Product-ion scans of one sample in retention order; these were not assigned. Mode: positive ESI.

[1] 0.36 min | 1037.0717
103.1192 9
116.0670 100
117.0686 9
174.0351 13
175.0397 8
185.0667 13
190.0114 40
203.0440 9
220.0466 12
278.9867 10
464.0988 8
593.7994 9
654.6771 9
704.2679 11
704.6953 9
711.2486 10
725.6935 8
728.6515 8
743.2613 9
891.9197 9
922.0148 51
923.0172 18

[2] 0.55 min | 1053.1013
132.1000 19
147.1067 5
221.0331 6
243.1217 6
285.1771 3
714.4219 6
787.6391 5
922.0065 100
922.1659 4
923.0139 29
924.0032 3

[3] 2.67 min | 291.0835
88.9049 12
112.1082 12
115.0828 12
119.0330 25
120.0357 12
134.0424 12
135.0258 54
136.0579 76
137.0601 22
145.0548 13
149.1001 13
150.1238 12
152.0101 12
152.0544 100
153.0518 23
172.0333 14
175.0501 17
190.0995 12
252.0295 13
253.1462 14
256.1551 14
256.9288 13

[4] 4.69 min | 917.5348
122.0018 47
133.1014 60
168.0339 49
233.1528 57
242.1033 58
286.1779 43
291.9777 53
381.0502 51
392.1818 50
416.1859 45
439.2852 48
455.1623 46
510.3208 70
538.3193 100
538.3636 57
573.1390 44
627.1561 61
655.3337 46
786.4357 81
789.9814 44
819.9489 53
854.6435 46

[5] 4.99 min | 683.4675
123.1176 11
145.0813 9
175.0976 8
183.1103 8
221.1190 8
236.0636 12
285.0961 11
352.2079 8
353.2275 100
354.2312 15
358.2249 8
371.2270 16
376.2305 8
395.9502 10
431.1691 12
449.1978 9
451.1802 8
458.7444 10
461.1190 8
493.1201 10
601.1026 9
681.2529 12

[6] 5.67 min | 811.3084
104.1025 11
135.0028 13
158.0196 9
176.0673 8
187.0998 11
245.0822 9
300.0736 10
317.1734 8
324.7411 9
333.2611 8
352.1413 8
401.0182 9
409.1683 18
425.1360 100
426.1415 20
427.1413 14
439.2022 8
495.0345 8
561.0779 10
642.1202 9
696.0480 9
807.0175 8

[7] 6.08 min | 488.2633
98.9728 8
99.8647 9
107.0797 11
117.0126 10
119.0821 100
120.0855 16
121.8396 9
124.9821 11
133.0571 8
135.0777 32
149.0932 9
153.0244 11
166.0327 9
197.0831 11
222.2085 10
302.2089 8
307.0802 8
320.1969 8
345.2334 8
357.0487 8
415.0760 9
454.3660 9

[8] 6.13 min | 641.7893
119.0796 18
120.0839 14
133.0970 12
226.1327 12
227.1734 15
233.0720 25
234.0797 12
242.0789 13
272.0941 12
300.1083 100
337.0969 12
367.1497 65
368.1471 33
391.0964 12
416.2147 14
434.1837 57
434.6943 22
435.2000 12
437.2003 29
439.2026 16
496.5876 13
576.3611 13

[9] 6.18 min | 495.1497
88.0357 10
99.0361 10
110.0907 12
124.9967 9
162.0204 12
168.0986 10
184.0719 20
185.0066 11
215.1012 10
217.0502 9
225.0327 12
239.0145 12
251.0543 10
252.0113 11
335.0855 10
365.0831 10
391.1439 12
411.0644 12
437.1945 100
438.1924 24
439.2066 14
454.1755 10

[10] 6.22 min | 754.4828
129.1409 6
184.0725 33
250.1119 6
318.3002 5
329.0035 6
333.1813 8
339.1602 10
343.2086 6
345.2482 7
388.2555 5
436.8474 6
437.1935 100
438.1957 48
439.2030 10
440.1943 7
453.1741 6
468.2072 6
474.8850 5
534.8353 5
551.0653 7
575.1356 5
751.3544 5

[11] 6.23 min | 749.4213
111.0438 12
119.0802 11
231.1692 12
270.1075 11
307.1778 11
320.0404 11
335.2155 13
357.1502 12
379.0279 13
383.9822 16
437.1914 100
438.1950 29
439.2032 12
457.1117 12
474.1489 13
489.0505 12
509.1001 13
521.1478 11
562.1615 11
563.0754 11
603.0986 13
605.5350 12

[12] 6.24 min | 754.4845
86.0934 4
134.8664 3
184.0699 10
253.1704 5
321.7957 5
341.0059 4
437.1919 100
437.2613 5
438.1520 4
438.1991 30
438.2629 4
503.0892 4
506.2464 3
525.0738 4
530.9159 3
562.8492 4
573.0630 4
583.2294 4
603.1858 4
614.2404 4
622.7236 4
625.0474 3

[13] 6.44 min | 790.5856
109.0999 19
115.0696 15
117.0856 14
121.0925 13
127.0507 14
143.0106 13
175.1303 20
184.0715 100
185.0738 14
205.1118 14
234.1771 12
322.2776 14
344.9011 14
361.2001 13
381.2215 17
400.1389 15
420.7654 13
431.0088 14
506.2872 14
544.2919 13
602.1324 13
605.5524 17

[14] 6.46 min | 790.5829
117.0861 25
118.0941 15
120.0904 12
128.9534 12
175.1282 18
184.0715 100
185.0760 29
233.1706 12
303.1010 11
314.2029 11
334.2088 12
337.2685 13
340.2870 11
405.0968 12
438.1945 12
463.2179 12
514.2260 11
605.5432 36
606.5613 12
617.3239 13
675.2485 14
787.5797 11

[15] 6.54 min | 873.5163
104.1018 11
202.0853 9
235.0998 11
315.1940 10
317.1495 11
324.7447 10
335.1544 11
339.2900 19
371.1434 14
423.2062 10
451.1176 10
483.2434 15
542.3296 10
544.3302 12
594.2490 13
595.3294 100
596.3298 47
596.9827 9
597.3364 10
598.3297 13
607.1819 9
690.6429 10

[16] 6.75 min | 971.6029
104.1031 19
408.6736 5
419.2457 5
421.9042 5
436.6895 5
459.2452 10
461.2520 6
478.3263 6
495.9500 6
496.2068 6
496.3339 37
497.3398 10
498.3578 5
518.3205 100
519.3257 24
519.4548 5
520.3315 7
520.3930 5
521.3389 6
533.2595 6
724.3995 5
849.2891 6

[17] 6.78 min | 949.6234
104.1026 34
184.0711 24
185.0715 13
202.0911 13
259.1042 13
371.3121 12
401.6716 12
459.2421 16
460.2560 12
478.3213 21
496.3413 100
496.4774 15
497.3474 63
497.4160 15
498.3493 16
511.2197 12
518.3208 60
519.3281 34
520.3162 12
774.1877 11
780.5615 12
815.3577 12

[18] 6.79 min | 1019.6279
104.1083 10
184.0679 15
184.1694 7
351.1129 8
392.1433 8
457.2608 7
460.2370 8
479.3404 7
496.3401 100
496.4421 8
497.3411 38
498.3322 8
509.2575 7
518.3235 12
519.3345 10
522.3493 12
523.3620 9
544.3386 12
568.2621 17
790.0764 7
914.1618 7
1017.6691 13

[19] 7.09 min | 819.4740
184.0018 3
184.0712 36
185.0688 5
186.0813 3
237.2226 3
321.1478 10
322.2701 3
401.2168 3
407.0753 3
416.2387 3
421.2309 100
422.2340 17
423.2363 5

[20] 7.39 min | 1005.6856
104.1021 5
184.0711 8
362.9626 3
487.2977 4
504.3039 5
506.3752 4
524.3696 100
525.3743 22
526.2867 11
526.3708 8
527.3797 4
546.3500 10

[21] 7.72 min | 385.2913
45.9726 9
79.0500 12
95.0821 12
97.0618 10
107.0850 9
109.0939 11
140.0781 10
153.0491 10
175.0350 9
194.0398 9
197.0699 14
214.0414 12
224.0468 11
239.1713 10
247.2375 9
277.0915 10
295.1869 9
316.3670 10
324.3255 58
325.3252 16
350.3534 11
385.2930 100

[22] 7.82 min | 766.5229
135.0719 13
144.1562 13
184.0711 100
185.0710 16
231.1326 13
295.2238 15
295.2921 14
307.1078 14
341.2957 26
343.2184 15
438.3106 18
464.3263 13
467.3717 33
468.3752 22
507.4010 17
577.5038 19
589.4857 20
591.3901 16
608.4890 14
627.5350 26
628.5397 16
762.6155 13

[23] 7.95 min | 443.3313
95.0898 12
122.0991 16
123.0450 15
133.1016 14
141.0632 18
142.9464 20
162.9503 20
175.0874 15
191.0056 15
197.1060 13
199.1234 17
210.9521 14
212.1086 16
225.0982 14
227.1309 12
279.1267 15
283.2133 12
331.1307 14
334.2526 15
346.2314 19
375.2947 14
443.3352 100

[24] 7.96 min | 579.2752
86.0918 16
138.0504 15
151.0465 18
177.1295 16
201.0244 15
207.9976 14
257.1561 13
268.2260 16
269.1024 13
297.2912 14
321.2332 13
342.2890 13
358.1093 15
395.3543 13
407.1685 15
446.2253 14
460.2414 13
487.3689 18
561.2773 15
576.4066 24
577.4472 13
579.2778 100

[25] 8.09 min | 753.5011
86.0880 6
184.0695 49
184.1180 8
202.0598 6
206.1580 7
212.1224 8
244.9234 7
254.9260 6
275.1984 6
276.1153 6
301.1765 6
311.2501 6
337.2812 7
388.2427 100
389.2496 29
389.2991 7
390.2582 12
439.3313 11
494.4151 7
551.5040 6
579.5202 6
615.1133 6

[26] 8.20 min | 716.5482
117.0856 7
121.0967 8
133.0804 7
135.1138 10
137.1313 6
138.0570 11
140.0611 8
147.0731 9
184.0699 100
184.1028 7
193.0797 7
196.9746 8
225.0800 7
264.2390 7
265.2502 9
337.2670 7
573.3531 7
574.3770 10
575.4542 7
577.4205 7
577.5191 26
578.5377 18

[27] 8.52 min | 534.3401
87.9723 8
106.0445 9
117.0858 8
119.0840 9
120.0830 8
165.0992 8
176.1465 8
179.1777 8
184.0704 16
222.1060 9
265.0641 8
280.1507 10
365.2123 8
366.1360 8
368.3264 8
422.2161 16
423.2525 10
425.4269 11
478.2745 8
529.3880 8
532.4139 8
534.3393 100

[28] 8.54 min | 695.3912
124.9977 11
184.0685 11
195.0657 13
227.1190 11
234.2351 10
249.1039 11
277.1874 10
277.2105 11
306.1510 11
309.2055 12
337.2688 10
418.2738 10
476.4070 11
531.1321 11
552.4711 11
624.5416 11
645.4343 12
661.4201 10
669.9287 10
670.5103 11
692.5076 10
695.3915 100

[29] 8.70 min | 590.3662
108.0272 18
124.9956 18
184.0936 17
185.0824 18
205.0814 34
207.1342 20
219.1406 19
221.0930 18
223.0960 40
231.1150 20
234.1441 26
260.1389 18
272.1765 19
280.1626 42
291.1129 17
335.2276 43
338.1420 17
512.3601 21
528.3339 20
530.3498 33
588.3463 21
590.3680 100

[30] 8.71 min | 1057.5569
86.0900 23
166.1200 9
184.0793 11
248.0572 13
338.2782 12
365.3037 11
404.9093 10
419.2889 11
421.2564 100
422.2623 24
423.2695 17
423.3632 13
424.1857 10
513.1949 11
545.3643 15
548.3394 11
616.3916 11
661.3080 11
780.5585 11
782.5651 11
783.5499 18
853.6598 14

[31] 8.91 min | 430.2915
87.0535 16
93.0671 15
135.0258 13
145.9952 13
149.0932 18
155.0078 13
157.7997 15
163.0086 16
166.0557 13
167.0659 24
169.0457 14
185.1605 22
195.0587 15
200.0163 13
201.0156 15
271.1701 19
318.1704 54
344.9968 16
372.3542 16
427.3458 14
428.3343 14
430.2901 100

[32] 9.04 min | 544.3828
123.0363 7
133.0582 8
135.0771 9
150.0854 10
151.0699 10
161.0577 17
162.0604 13
179.0663 17
189.0515 14
193.1381 12
197.0778 16
207.0635 36
208.0656 11
225.0746 100
226.0796 22
377.1915 8
416.2382 8
432.2371 18
433.2352 11
434.2451 11
435.2556 9
489.3235 8

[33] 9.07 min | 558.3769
118.0801 16
120.0883 15
135.1275 16
173.1228 15
195.0985 26
207.0981 19
213.0912 19
219.0639 16
235.1031 26
237.0790 28
239.0920 21
253.1580 14
261.0724 24
274.1573 14
279.0833 18
297.2188 14
311.2607 15
334.1237 21
446.2493 44
447.2528 18
449.2134 15
558.3738 100

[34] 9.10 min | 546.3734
133.0593 19
178.1173 11
189.1281 10
195.1154 13
196.1051 10
207.0693 16
225.0741 50
226.0788 13
257.8222 10
265.1252 15
276.1589 16
304.1639 16
322.1598 12
377.1959 13
378.1917 13
416.2356 14
432.2221 12
434.2497 27
489.3181 18
544.3519 16
544.3959 11
546.3743 100

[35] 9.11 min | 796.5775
146.9755 32
184.0709 100
269.1312 18
392.3000 18
416.2226 23
420.1861 19
439.2059 18
451.1720 18
577.3682 18
591.5497 18
663.4713 21
738.5389 19
740.4686 26
741.5386 35
782.5546 47
791.4556 29
792.5838 27
793.5648 25
794.5145 23
794.5724 35
794.5944 39
796.5732 96

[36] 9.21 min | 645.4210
136.0533 23
173.0938 24
206.0575 26
225.8920 25
229.1302 24
231.0964 24
279.1264 24
281.1005 34
283.1169 36
291.1292 31
299.1545 25
360.1441 28
360.2068 23
472.2704 59
473.2702 30
474.2830 31
532.2900 29
545.4281 27
584.3900 53
585.3878 38
586.4001 27
645.4222 100

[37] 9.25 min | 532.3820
119.1034 12
139.0753 10
149.0556 37
151.0340 15
163.1101 11
167.0702 20
184.0687 10
185.0793 9
193.0460 39
194.0478 11
195.0624 14
204.1306 9
211.0577 16
213.0743 100
214.0732 22
225.0950 10
270.1431 9
305.1879 10
338.9277 11
374.2476 10
411.9832 11
532.3822 31

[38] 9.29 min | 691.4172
81.9411 8
87.0406 8
95.0821 7
118.0925 8
184.0699 18
184.0965 7
185.0661 7
237.2169 7
237.8419 7
279.1240 9
280.1229 15
282.1473 8
290.1605 8
296.0755 8
367.1866 9
395.1604 7
459.2739 7
531.3818 8
597.2382 7
643.5368 8
688.4770 7
691.4176 100

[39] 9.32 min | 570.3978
119.0818 7
133.0970 8
159.0769 15
161.0922 7
163.9695 8
187.0753 7
189.0912 9
205.0842 21
218.1508 9
223.0929 14
224.0942 12
233.0780 25
234.0831 7
249.1225 7
251.0895 100
252.0923 26
266.1655 8
269.0984 26
292.1502 10
311.1113 8
316.2253 7
457.3114 8

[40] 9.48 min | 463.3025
105.0662 5
113.0556 5
120.0536 5
125.0622 5
141.0523 5
142.0851 5
143.0964 5
149.0157 7
158.0647 7
166.0585 4
168.0704 5
181.0466 6
183.0533 6
199.0030 5
351.1789 27
352.1737 13
381.2180 5
382.3755 5
428.3762 6
460.3359 5
461.3166 5
463.3038 100

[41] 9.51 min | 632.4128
119.0863 20
125.0935 17
137.0596 18
153.0542 17
185.1096 17
193.0831 21
210.0527 18
211.0929 51
225.0420 26
233.0836 29
251.0876 22
266.1530 17
288.0450 17
293.1721 24
301.0591 22
325.1523 18
357.0721 23
521.2878 22
573.3926 21
629.4072 25
630.3959 29
632.4120 100

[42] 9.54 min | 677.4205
73.0560 14
130.0825 18
152.0831 20
216.1843 16
263.0711 14
282.0906 14
292.3589 16
370.3551 15
464.2782 15
495.2659 24
496.2836 17
505.2735 35
544.3062 14
551.3193 27
552.3292 17
607.3954 19
615.3751 15
617.4628 17
618.4022 17
644.6392 15
663.4496 18
677.4236 100

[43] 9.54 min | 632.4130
107.0850 17
169.0437 15
187.1026 17
205.0828 16
205.1190 20
211.0954 16
223.0609 19
248.1282 52
266.1355 52
285.0063 23
293.1725 33
308.1543 18
309.2895 16
312.1552 16
345.2189 18
449.1020 18
460.2604 31
517.2919 17
572.3864 20
629.4064 16
630.3952 60
632.4089 100

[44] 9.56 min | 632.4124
81.0688 16
120.0795 20
151.0683 17
177.1302 17
194.1227 21
205.1171 23
217.1584 18
223.0865 24
233.1773 18
239.1297 18
248.1254 46
251.0893 24
266.1364 100
284.1467 33
289.1385 17
293.1700 89
311.1483 18
478.3306 20
570.3656 20
571.3754 19
630.3890 25
632.4081 94

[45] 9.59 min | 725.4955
102.0840 15
184.0707 81
185.0729 20
260.1652 28
288.1565 18
300.1554 23
306.1673 52
307.1650 19
318.1696 34
324.1846 30
328.1491 15
346.1635 100
347.1707 15
364.1723 47
366.1868 26
367.1907 23
402.2309 25
420.2346 27
450.2945 15
685.4359 60
686.4382 33
687.4290 23

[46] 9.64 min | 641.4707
101.0664 16
201.1258 11
207.1362 29
223.0939 31
228.1363 20
234.1468 46
256.1287 27
260.1263 15
262.1420 34
263.1436 13
274.1418 27
278.1370 32
280.1529 100
281.1483 13
292.1537 16
302.1377 30
320.1483 87
321.1506 17
477.3173 15
532.2809 11
584.3890 30
639.4364 15

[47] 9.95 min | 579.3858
105.0255 9
117.0601 10
118.0820 16
167.1028 15
193.0778 10
208.0636 10
215.1306 9
225.0478 10
246.1449 10
247.1626 11
264.2716 9
267.1527 10
357.1244 12
378.3553 10
453.3883 9
465.2511 23
467.2592 14
523.3156 12
576.3556 10
576.5244 10
577.3740 33
579.3855 100

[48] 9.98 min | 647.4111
94.0614 7
137.1037 7
174.1026 9
189.1231 9
217.1199 9
235.1311 37
236.1344 12
237.0977 7
263.1256 16
264.2712 11
281.1370 33
282.1419 8
282.2744 8
475.2616 15
535.2896 8
538.3304 7
557.5951 7
587.3876 12
644.4228 10
644.6010 8
645.4709 12
647.4105 100

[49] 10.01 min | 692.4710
154.0912 7
183.0597 8
184.0701 20
211.0557 7
228.0887 10
270.1535 7
284.1858 8
289.1423 7
294.1973 7
384.3177 6
498.3473 7
498.4298 6
520.3367 10
551.4814 7
581.3448 7
611.4758 13
632.4498 40
633.4500 13
689.5085 18
690.5200 7
690.5602 7
692.4703 100

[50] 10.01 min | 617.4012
109.0957 9
119.0949 8
123.0518 8
144.0611 8
190.9069 9
193.0360 8
215.1393 8
221.9422 8
229.0766 9
235.0899 8
279.0938 8
335.2148 9
346.8091 10
393.1493 17
505.2777 29
505.3165 8
506.2805 10
507.2824 8
575.2458 8
615.4841 11
615.5789 25
617.4009 100

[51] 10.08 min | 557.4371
103.9180 4
166.0890 5
181.0719 6
189.1311 6
218.1351 6
252.2637 4
254.1871 5
283.2687 7
292.2092 5
295.1183 5
305.1743 4
365.1704 4
432.1734 4
439.3648 5
451.3203 7
453.3200 4
471.3137 5
499.4003 6
530.5731 6
554.4819 5
555.3693 6
557.4366 100

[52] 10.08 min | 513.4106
109.0959 5
170.0190 5
174.1286 6
178.0883 4
190.0836 4
193.1325 7
199.0869 5
227.1249 5
280.3470 7
282.2507 5
283.2569 6
291.1635 4
300.2458 6
318.7899 5
354.3307 5
370.2746 5
374.3711 6
397.3665 5
413.2597 4
441.0915 6
511.4082 5
513.4111 100

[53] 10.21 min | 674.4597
97.0616 12
115.0809 11
151.0692 22
160.0777 11
219.0607 15
230.1176 12
257.0999 14
270.1105 12
293.1680 21
294.1316 48
295.1325 17
335.2177 41
351.2039 15
391.2378 13
391.2757 23
417.2931 14
421.2545 20
422.2516 24
477.3149 21
671.4786 28
672.4874 37
674.4550 100

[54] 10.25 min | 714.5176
69.8933 22
191.0116 20
215.0637 27
247.0941 23
251.0908 43
267.0889 40
269.1048 55
279.0875 46
285.0916 38
289.0818 21
307.0781 100
308.1490 33
325.0871 51
325.1600 33
325.1934 20
326.1620 29
350.1915 29
381.1549 24
391.2233 21
577.5139 84
613.5313 21
714.5098 44

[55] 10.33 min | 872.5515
168.0733 7
179.1169 7
184.0702 8
284.0009 7
327.1826 7
349.1347 13
361.1181 7
372.2673 9
373.1877 7
390.1840 10
391.1917 13
428.2905 7
446.2529 10
447.2528 7
584.2451 7
791.5841 9
791.6432 7
812.5303 10
813.5477 9
815.5582 7
869.5878 8
872.5521 100

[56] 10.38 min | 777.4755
146.9792 13
177.0023 11
184.0707 100
259.0921 11
277.1068 16
278.1125 17
295.1205 31
300.1548 20
318.1653 20
328.1474 12
346.1628 65
364.1736 52
402.2200 12
420.2380 56
599.5019 18
603.5197 11
661.6155 19
662.6167 11
731.9418 11
774.5112 28
775.5089 17
777.4810 42

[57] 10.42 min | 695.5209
223.1006 3
246.1463 7
256.1298 9
274.1437 9
284.1337 4
292.1553 4
302.1398 17
303.1417 7
320.1471 100
321.1531 19
322.1557 6
338.1586 6
358.1941 4
376.2112 8
394.2201 7
465.3481 4
612.4753 3
632.4437 6
633.4506 4
640.4536 5
692.4525 7
693.4753 6

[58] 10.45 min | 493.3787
105.0011 14
109.0597 18
153.0535 17
162.0496 11
163.9952 12
181.0463 25
253.0374 17
271.0955 12
309.1082 20
383.2081 14
405.3274 100
406.3291 39
406.3990 11
407.3303 16
421.2358 12
431.2448 11
433.3216 67
434.3237 13
435.3330 13
451.3310 43
452.3258 14
467.8252 12

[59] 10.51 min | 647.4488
45.9955 4
106.0609 4
165.0839 5
239.1251 4
264.2663 22
264.2976 4
265.2826 4
268.1899 4
276.1557 4
278.1745 4
279.0970 4
282.2795 8
335.2156 9
423.1956 4
461.3420 4
474.2876 4
519.3610 13
535.3206 22
536.3255 12
537.3210 7
562.0675 4
647.4490 100

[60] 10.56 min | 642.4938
105.0275 10
117.0708 10
163.0754 26
167.0925 9
179.0666 13
181.0463 96
181.0808 21
182.0514 24
189.0629 9
191.0659 14
207.0622 29
209.0788 31
225.0706 13
235.0584 51
243.0854 16
253.0684 100
254.0701 30
255.0736 12
271.0803 15
314.2932 11
383.2177 10
639.4587 9

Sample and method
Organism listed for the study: Homo sapiens
Acquired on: maXis
Preparation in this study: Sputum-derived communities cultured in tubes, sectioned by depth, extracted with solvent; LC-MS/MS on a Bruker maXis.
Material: sputum culture section
Data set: 3D WinCF Tubes
Tags: cystic fibrosis
